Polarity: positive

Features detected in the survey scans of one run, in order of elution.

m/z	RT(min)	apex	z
553.546	17.17	2.7e1	-
685.212	17.17	2.5e1	-
519.443	17.17	1.1e1	-
472.485	17.17	6.1e0	-
507.242	17.17	5.1e0	-
595.596	17.18	3.1e1	-
443.328	17.18	2.7e1	-
103.959	17.18	2.7e1	-
579.572	17.18	2.4e1	-
588.557	17.18	2.4e1	-
651.655	17.18	2.0e1	-
556.554	17.18	1.9e1	-
147.932	17.18	1.0e1	-
738.681	17.18	7.1e0	-
660.645	17.19	3.1e1	-
577.564	17.19	2.5e1	-
635.642	17.19	2.4e1	-
573.510	17.19	1.5e1	-
705.688	17.19	1.4e1	-
149.935	17.19	8.1e0	-
624.652	17.20	2.6e1	-
615.557	17.20	2.5e1	-
574.532	17.20	2.3e1	-
170.096	17.20	1.7e1	-
542.443	17.20	1.2e1	-
613.634	17.20	1.1e1	-
750.745	17.20	7.1e0	-
190.907	17.20	5.1e0	-
265.963	17.21	2.5e1	-
672.638	17.21	2.3e1	-
226.957	17.21	2.1e1	-
512.521	17.21	1.8e1	-
670.619	17.21	1.4e1	-
569.588	17.21	1.4e1	-
726.651	17.21	1.4e1	-
515.412	17.21	9.1e0	-
487.363	17.22	3.7e1	-
582.597	17.22	3.4e1	-
616.573	17.22	3.2e1	-
399.309	17.22	3.0e1	-
693.658	17.22	1.6e1	-
407.333	17.22	1.2e1	-
601.531	17.23	2.5e1	-
406.329	17.23	1.8e1	-
754.702	17.23	1.2e1	-
682.617	17.23	1.2e1	-
136.025	17.23	1.1e1	-
549.520	17.23	2.4e1	-
567.563	17.23	2.3e1	-
537.501	17.23	2.2e1	-
642.605	17.23	2.1e1	-
421.334	17.23	1.4e1	-
720.721	17.23	1.2e1	-
686.425	17.23	6.4e0	-
158.966	17.24	2.3e1	-
535.485	17.24	2.2e1	-
705.699	17.24	1.8e1	-
236.971	17.24	1.2e1	-
102.073	17.24	6.4e0	-
661.626	17.25	2.2e1	-
546.503	17.25	2.2e1	-
525.540	17.25	1.6e1	-
683.653	17.25	1.4e1	-
486.498	17.25	1.2e1	-
625.670	17.25	1.0e1	-
722.740	17.25	9.3e0	-
791.657	17.25	4.1e0	-
487.375	17.26	3.0e1	-
574.531	17.26	2.9e1	-
548.503	17.26	2.7e1	-
623.631	17.26	2.6e1	-
555.466	17.26	1.3e1	-
105.956	17.26	1.2e1	-
408.362	17.26	1.0e1	-
355.285	17.27	3.1e1	-
638.652	17.27	2.9e1	-
589.555	17.27	2.8e1	-
626.580	17.27	2.6e1	-
525.522	17.27	1.8e1	-
480.458	17.27	9.7e0	-
527.546	17.27	9.1e0	-
197.975	17.27	8.3e0	-
112.079	17.27	8.1e0	-
662.655	17.28	3.3e1	-
399.313	17.28	2.8e1	-
674.640	17.28	2.6e1	-
700.655	17.28	1.9e1	-
730.706	17.28	1.7e1	-
146.981	17.28	3.4e1	-
554.574	17.28	3.3e1	-
619.595	17.28	2.9e1	-
616.583	17.28	2.5e1	-
601.545	17.28	2.2e1	-
648.639	17.29	3.4e1	-
632.600	17.29	3.4e1	-
182.192	17.29	2.9e1	-
400.309	17.29	1.2e1	-
365.900	17.29	8.1e0	-
602.567	17.30	3.3e1	-
596.618	17.30	3.3e1	-
